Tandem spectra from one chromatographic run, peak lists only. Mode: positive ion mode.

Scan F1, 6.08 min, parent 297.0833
91.0583	21
225.0429	60
265.0202	41
266.9993	100
267.9970	22
268.9976	21
281.0513	18
283.0319	98
284.0353	24
285.0311	23

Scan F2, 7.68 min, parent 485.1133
485.0233	4
485.1133	100

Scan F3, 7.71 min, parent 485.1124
223.0657	3
485.1135	100

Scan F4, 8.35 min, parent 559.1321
90.9773	5
158.9651	4
184.8916	5
216.9248	4
226.9539	4
357.0688	8
559.1299	100

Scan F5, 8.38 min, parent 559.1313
158.9650	2
184.8884	1
216.9265	1
223.0655	1
226.9530	1
299.0640	1
301.0566	1
356.0686	2
357.0649	2
559.1314	100

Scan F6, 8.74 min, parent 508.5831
158.9662	5
184.8903	15
506.5645	6
508.5835	100

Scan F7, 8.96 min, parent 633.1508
90.9764	4
158.9652	5
184.8895	3
223.0646	4
226.9518	14
299.0617	4
301.0615	4
356.0729	4
357.0648	5
633.1504	100

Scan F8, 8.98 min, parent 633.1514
90.9769	3
158.9648	6
224.0633	2
226.9526	16
287.0087	2
301.0624	3
355.0734	3
356.0698	2
357.0696	5
633.1500	100

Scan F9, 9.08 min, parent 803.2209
90.9791	7
158.9640	7
184.0755	5
226.9510	18
265.9640	5
362.9284	8
467.3097	7
496.3277	5
583.3979	5
803.2245	100

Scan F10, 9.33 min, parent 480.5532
86.1955	5
90.9765	7
184.8914	9
480.5531	100

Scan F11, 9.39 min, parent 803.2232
158.9655	4
184.0743	3
226.9535	18
438.2869	3
467.3047	3
496.3347	3
583.3918	3
801.3084	3
801.4785	27
803.2242	100

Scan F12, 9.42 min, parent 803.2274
158.9646	6
184.0733	3
226.9535	22
362.9262	3
430.9194	3
438.2891	4
496.3338	4
525.3439	3
801.4767	25
803.2233	100

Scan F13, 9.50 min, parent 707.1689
158.9656	3
200.9553	2
223.0650	3
226.9518	6
299.0647	3
356.0710	4
357.0685	3
359.0298	2
361.0281	3
707.1705	100

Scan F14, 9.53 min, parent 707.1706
90.9803	4
158.9637	6
200.9524	5
226.9510	16
227.9539	5
265.9650	11
300.0674	4
703.4658	5
704.4730	6
707.1674	100

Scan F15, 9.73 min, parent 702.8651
90.9780	9
158.9653	30
226.9530	100
265.9624	6
294.9396	7
320.8672	3
362.9321	8
430.8741	5
430.9141	6
496.3324	4

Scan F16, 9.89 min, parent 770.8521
158.9634	18
226.9534	100
265.9641	8
294.9402	8
362.9276	24
430.9147	12
768.0401	7
768.5290	16
768.7086	6
768.9038	7

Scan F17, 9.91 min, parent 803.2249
90.9771	2
158.9654	7
186.1261	3
226.9528	22
265.9630	3
362.9256	4
409.2665	2
438.2873	4
496.3293	3
803.2249	100

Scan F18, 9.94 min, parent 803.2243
226.9535	23
265.9629	2
362.9272	4
409.2719	3
430.9155	3
438.2943	3
467.3135	4
496.3342	3
525.3533	3
803.2249	100

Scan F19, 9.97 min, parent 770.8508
158.9653	22
226.9530	100
265.9663	8
294.9423	7
362.9270	22
430.9117	13
768.0179	6
768.2725	8
768.5261	15
768.7182	6

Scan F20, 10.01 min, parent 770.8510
90.9766	7
158.9650	21
226.9527	100
265.9616	10
362.9258	17
430.9168	13
768.0337	7
768.2879	9
768.5292	12
769.0247	6

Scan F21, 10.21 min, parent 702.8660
90.9779	8
129.9882	2
158.9658	31
226.9526	100
227.9550	3
265.9649	6
294.9403	5
362.9297	12
430.9146	8
699.4713	3

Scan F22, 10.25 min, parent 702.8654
90.9761	10
129.9870	5
158.9654	22
226.9164	4
226.9535	100
227.9554	4
265.9647	6
294.9404	7
362.9272	11
430.9142	3

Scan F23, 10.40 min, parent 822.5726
158.9664	7
216.9253	6
226.9523	26
265.9619	4
412.8567	3
438.2925	3
802.8995	4
803.2242	10
803.5418	4
822.5714	100

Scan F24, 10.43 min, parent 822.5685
158.9647	9
216.9220	6
226.9532	35
265.9634	4
352.9005	4
362.9290	7
802.8926	6
803.2192	4
803.5543	5
822.5699	100

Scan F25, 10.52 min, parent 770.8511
90.9779	9
158.9662	20
226.9522	100
265.9636	10
294.9396	9
362.9273	23
430.9146	16
768.2757	8
768.5304	9
769.0337	8

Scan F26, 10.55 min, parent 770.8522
90.9781	8
129.9901	6
158.9657	16
226.9521	100
265.9636	11
294.9413	10
362.9299	16
430.9154	14
768.2830	7
768.5239	11

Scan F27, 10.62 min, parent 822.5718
129.9897	2
158.9653	4
216.9246	3
226.9514	15
265.9633	4
352.8974	4
362.9304	3
525.3603	3
554.3721	2
822.5720	100

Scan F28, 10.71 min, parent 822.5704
158.9665	4
216.9238	3
226.9520	12
265.9647	4
409.2685	2
438.7996	2
583.4041	2
797.9318	2
806.7343	2
822.5721	100

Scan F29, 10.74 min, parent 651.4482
90.9781	12
107.9684	14
158.9653	41
216.9183	12
226.9525	100
243.9443	30
337.1057	34
338.1123	10
379.9152	10
651.4459	73

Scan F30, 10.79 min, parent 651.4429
90.9766	14
107.9685	13
129.9898	16
158.9655	49
226.9522	100
243.9446	27
265.9643	16
311.9316	15
337.1035	45
651.4478	89

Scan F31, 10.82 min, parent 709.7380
129.9873	14
158.9647	15
226.9551	33
265.9660	16
695.4884	14
706.4796	17
706.7353	19
706.9824	25
707.4858	18
709.7420	100

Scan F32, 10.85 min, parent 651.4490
107.9676	13
158.9658	45
216.9257	20
226.9528	78
243.9404	31
265.9643	15
337.1047	37
648.4489	18
648.7731	16
651.4467	100

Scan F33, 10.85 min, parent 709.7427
129.9891	13
158.9657	17
226.9521	24
265.9618	11
695.2288	13
695.4828	12
706.7373	25
706.9813	23
707.4798	15
709.7390	100

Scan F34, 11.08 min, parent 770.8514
90.9788	6
158.9644	18
226.9527	100
265.9644	9
294.9399	7
362.9279	21
430.9160	13
768.2812	6
768.5201	6
768.7806	4

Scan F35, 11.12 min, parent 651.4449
90.9765	15
158.9658	47
226.9523	85
243.9441	32
337.1060	50
648.1100	24
648.4479	38
648.6919	18
648.7939	14
651.4473	100

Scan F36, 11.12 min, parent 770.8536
90.9784	4
158.9664	14
226.9527	100
265.9631	8
294.9392	6
362.9286	25
430.9159	14
768.2815	6
768.5223	4
768.9091	4

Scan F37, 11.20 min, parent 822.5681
90.9777	3
158.9650	4
216.9251	3
226.9533	20
265.9644	8
362.9232	5
430.9149	5
805.0496	4
806.7256	3
822.5724	100

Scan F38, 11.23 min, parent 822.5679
158.9662	4
226.9525	19
265.9628	6
362.9269	3
430.9109	2
797.9341	2
804.7943	2
806.7455	2
807.3430	2
822.5693	100

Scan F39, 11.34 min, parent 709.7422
158.9665	17
226.9533	17
265.9630	13
695.4799	15
706.4863	21
706.7336	33
706.9879	23
707.2343	21
707.4882	18
709.7433	100

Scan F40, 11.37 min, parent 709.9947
226.9521	34
265.9647	28
551.3253	41
607.3911	45
663.4561	45
695.4741	27
706.7331	49
706.9821	38
707.2358	25
709.9924	100

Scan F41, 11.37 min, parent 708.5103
158.9650	41
226.9531	100
265.9628	72
495.2709	60
551.3310	84
607.3949	82
663.4520	74
706.4794	60
706.7274	100
706.9851	90

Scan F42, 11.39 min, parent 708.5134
226.9537	90
265.9658	67
495.2667	45
551.3296	56
607.3953	44
663.4539	41
695.7330	30
706.4780	60
706.7283	100
706.9841	88

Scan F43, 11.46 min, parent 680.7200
129.9881	5
226.9520	20
265.9652	8
270.9775	7
365.1381	9
467.3321	4
665.9501	3
677.8528	4
680.7199	100

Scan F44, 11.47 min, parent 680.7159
129.9912	5
135.0021	6
158.9683	12
216.9212	6
226.9522	23
270.9805	7
365.1378	12
677.6481	5
678.0549	5
680.7227	100

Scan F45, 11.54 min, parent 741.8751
129.9881	25
158.9668	16
226.9538	94
265.9629	100
401.9388	14
738.5121	19
738.7670	39
739.0049	32
739.2590	21
739.5124	19

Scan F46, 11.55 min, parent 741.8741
90.9784	20
129.9872	19
158.9638	19
226.9526	86
265.9626	100
738.5139	34
738.7642	39
739.0143	38
739.2689	29
739.5085	27

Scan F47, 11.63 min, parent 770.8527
90.9776	4
158.9660	19
226.9529	100
265.9637	7
294.9426	3
362.9282	20
430.9154	11
754.2645	3
754.5156	3
768.5231	5

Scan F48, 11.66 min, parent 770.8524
158.9657	21
226.9530	100
227.9576	4
265.9633	8
294.9399	8
362.9286	22
430.9156	14
754.2585	5
767.7722	3
768.5280	3

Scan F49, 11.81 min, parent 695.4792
158.9640	19
216.9240	34
226.9529	86
265.9653	16
680.4604	15
680.7149	48
680.9755	28
681.2209	20
693.0703	22
695.4764	100

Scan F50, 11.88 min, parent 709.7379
158.9658	10
226.9527	23
265.9615	21
695.2315	12
695.4782	15
695.7299	12
706.4833	18
706.8292	15
707.4869	11
709.7385	100

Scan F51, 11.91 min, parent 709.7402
158.9665	13
226.9518	30
265.9628	30
695.2326	18
695.4718	22
695.7272	11
706.1437	9
706.4806	12
707.4905	10
709.7394	100

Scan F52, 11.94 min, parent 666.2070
90.9782	11
129.9882	9
158.9654	38
216.9242	6
226.9521	100
265.9649	19
362.9296	9
430.9179	7
663.4550	9
666.2077	51

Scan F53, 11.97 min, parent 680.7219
158.9663	7
226.9521	19
270.9783	7
337.1070	7
365.1364	11
665.9606	7
666.2142	11
666.9665	6
677.4545	6
680.7179	100

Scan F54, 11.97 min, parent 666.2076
90.9782	17
158.9652	42
216.9224	6
226.9533	100
265.9630	14
294.9391	8
362.9270	9
663.4689	17
664.4843	7
666.2059	64

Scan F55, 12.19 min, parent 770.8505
90.9778	5
158.9654	18
226.9526	100
227.9562	4
294.9417	9
362.9276	25
430.9149	16
498.8972	2

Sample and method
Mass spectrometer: impact
Sample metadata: run type: blank; method: C18 RP-UHPLC, positive mode, Bruker Maxis Impact
Study: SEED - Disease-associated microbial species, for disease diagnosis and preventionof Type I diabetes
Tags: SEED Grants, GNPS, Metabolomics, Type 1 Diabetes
